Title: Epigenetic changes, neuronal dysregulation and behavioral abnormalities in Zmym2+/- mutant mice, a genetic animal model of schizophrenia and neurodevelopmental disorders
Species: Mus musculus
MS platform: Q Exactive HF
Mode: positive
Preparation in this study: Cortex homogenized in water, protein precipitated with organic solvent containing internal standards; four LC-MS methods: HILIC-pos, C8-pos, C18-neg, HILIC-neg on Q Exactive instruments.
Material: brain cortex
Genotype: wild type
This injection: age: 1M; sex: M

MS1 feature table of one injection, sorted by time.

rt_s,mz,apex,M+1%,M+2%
278,166.098,1.1e6,-,-
278,216.086,7.5e5,-,-
278,132.077,5.5e5,4,-
278,134.045,3.5e6,-,-
278,125.071,1.8e6,-,-
279,132.077,4.4e5,-,-
279,158.027,1.0e6,-,-
279,196.170,1.1e6,-,-
280,166.098,1.0e6,-,-
280,288.290,5.9e5,-,-
280,100.076,2.3e6,-,-
280,625.519,2.8e5,46,-
280,627.535,9.6e5,48,12
280,118.065,5.6e5,-,-
281,116.071,3.0e5,-,-
282,125.091,2.4e5,-,-
282,158.045,1.4e6,-,-
282,599.504,1.2e6,42,7
282,788.543,1.0e6,41,11
282,216.085,7.5e5,-,-
282,288.290,6.2e5,-,-
283,166.098,9.1e5,-,-
283,130.050,6.1e5,-,-
283,212.053,4.8e5,-,-
283,141.001,4.2e5,-,-
283,148.061,3.7e5,-,-
284,124.087,3.6e6,-,-
284,123.056,2.3e6,-,-
284,125.071,2.2e6,-,-
284,198.185,1.8e6,-,-
284,124.087,3.5e6,-,-
284,100.076,2.3e6,-,-
285,603.535,2.9e5,42,-
285,195.123,3.8e5,-,-
285,126.092,2.6e5,-,-
286,123.056,2.2e6,-,-
286,134.045,9.0e5,-,-
286,158.045,8.6e5,-,-
286,114.067,3.5e5,6,-
286,766.558,2.1e6,44,11
286,749.532,7.2e5,43,11
286,771.514,5.3e5,-,-
286,288.289,8.7e5,-,-
287,125.071,2.1e6,-,-
287,139.050,1.1e6,7,-
287,196.170,1.1e6,-,-
287,377.145,7.2e5,18,-
287,158.027,9.3e5,-,-
287,148.060,2.6e5,-,-
287,166.098,8.5e5,-,-
287,772.518,2.4e5,24,-
288,551.504,2.7e5,47,13
288,124.087,3.1e6,-,-
288,134.045,8.3e5,-,-
288,141.001,4.0e5,-,-
289,288.290,1.1e6,-,-
289,125.071,2.2e6,-,-
290,198.038,1.1e6,8,-
290,212.053,2.7e5,-,-
290,166.098,8.6e5,-,-
290,125.071,2.2e6,-,-
290,123.092,5.6e5,-,-
290,132.077,3.6e5,-,-
290,742.538,2.6e5,54,11
290,100.076,2.3e6,-,-
290,216.085,7.3e5,-,-
291,239.149,2.8e6,-,-
291,288.290,1.3e6,-,-
291,124.087,2.7e6,-,-
291,148.061,5.6e5,-,-
291,263.074,3.7e5,11,-
292,124.087,2.7e6,-,-
292,134.045,5.5e5,-,-
292,256.175,1.4e6,10,-
293,239.149,3.5e6,12,1
293,288.290,1.5e6,-,-
294,138.043,9.2e5,-,-
295,625.519,1.6e6,47,-
295,138.043,3.2e6,-,-
296,616.176,1.1e6,-,-
296,623.503,2.5e5,50,-
296,100.076,2.2e6,-,-
296,617.180,4.8e5,-,-
297,124.087,2.5e6,-,-
297,599.504,1.8e6,-,-
297,182.104,8.8e5,-,-
297,160.097,2.6e5,-,-
297,600.507,8.1e5,24,-
297,274.081,4.8e5,-,-
297,269.077,3.6e5,-,-
298,196.170,1.1e6,-,-
298,752.214,4.1e5,37,-
298,100.076,2.2e6,-,-
298,141.000,4.6e5,-,-
299,110.035,4.4e5,-,-
299,119.036,4.3e5,-,-
299,159.028,1.5e6,-,-
299,79.021,9.2e5,-,-
299,175.002,7.1e5,-,-
299,198.185,1.8e6,-,-
300,406.130,9.1e5,-,-
300,295.066,4.0e5,-,-
301,216.086,8.1e5,-,-
301,401.130,8.0e5,24,-
301,540.177,2.4e5,-,-
301,270.085,1.6e6,10,-
301,427.108,6.7e5,-,-
301,199.189,2.8e5,-,-
302,134.291,2.6e5,-,-
302,123.092,6.4e5,-,-
303,313.125,4.8e5,20,-
303,539.175,1.4e6,-,-
303,140.107,5.6e5,-,-
303,269.080,7.5e5,-,-
303,269.099,4.6e5,-,-
303,118.065,6.1e5,-,-
303,537.188,2.5e5,-,-
304,137.055,4.6e5,-,-
304,537.178,2.8e5,-,-
304,125.071,1.5e6,-,-
304,314.146,8.2e5,15,-
304,108.081,3.2e5,-,-
304,147.076,3.0e5,-,-
305,114.092,3.1e5,-,-
305,125.071,1.8e6,-,-
306,100.076,2.2e6,-,-
306,560.155,3.8e5,-,-
307,100.076,2.4e6,-,-
307,166.098,6.9e5,-,-
307,136.062,2.8e6,-,-
307,125.071,2.1e6,-,-
307,123.056,8.0e5,-,-
308,118.065,5.2e5,-,-
308,268.111,6.2e5,9,-
309,153.066,2.9e6,8,-
309,74.096,2.3e5,-,-
309,268.095,6.4e5,-,-
309,238.165,2.4e5,-,-
309,100.076,2.2e6,7,-
309,268.093,3.0e5,-,-
309,124.087,2.0e6,-,-
310,141.000,3.7e5,-,-
310,536.185,9.1e5,-,-
311,404.142,2.7e6,17,2
311,269.101,1.7e6,-,-
311,559.151,1.7e6,-,-
313,196.170,1.1e6,-,-
313,123.092,3.8e5,-,-
314,168.066,2.8e5,-,-
314,124.087,1.9e6,-,-
314,144.982,9.7e5,-,-
314,137.043,2.6e5,-,-
314,100.076,2.4e6,-,-
314,138.049,2.0e6,-,-
314,138.043,5.1e5,-,-
315,196.170,1.1e6,-,-
315,213.114,2.9e5,-,-
315,307.044,1.9e6,12,-
315,198.185,1.9e6,-,-
315,124.087,1.8e6,-,-
315,288.253,2.8e5,-,-
315,298.114,2.7e5,13,-
315,291.070,3.0e6,11,-
315,158.027,8.0e5,4,5
315,575.125,3.3e5,-,-
315,108.081,3.0e5,-,-
315,123.056,8.6e5,-,-
316,159.028,1.8e6,-,-
316,427.108,4.3e5,-,-
316,159.028,1.8e6,-,-
316,144.982,1.4e6,-,-
316,136.062,1.1e6,5,-
316,300.201,9.6e5,-,-
316,123.056,9.5e5,8,-
316,86.060,2.7e5,-,-
317,283.175,4.4e5,14,-
317,118.087,2.8e5,-,-
317,385.273,2.7e5,34,-
317,557.287,2.5e5,29,-
317,263.074,2.9e5,-,-
317,257.074,2.7e5,14,-
317,79.021,2.4e5,-,-
318,124.087,1.6e6,-,-
318,158.027,7.6e5,-,-
318,522.598,2.4e5,36,-
318,138.049,1.3e6,-,-
318,148.061,4.4e5,-,-
318,125.071,2.6e6,-,-
319,159.028,2.0e6,6,-
319,144.982,1.7e6,5,45
319,494.566,5.5e5,41,8
319,118.065,4.2e5,-,-
319,182.985,3.5e5,-,-
319,124.087,1.6e6,-,-
319,175.002,5.2e5,-,-
319,159.028,1.9e6,6,-
319,152.057,1.0e6,-,-
319,138.049,9.0e5,-,-
320,146.980,8.0e5,5,-
320,144.982,1.7e6,-,-
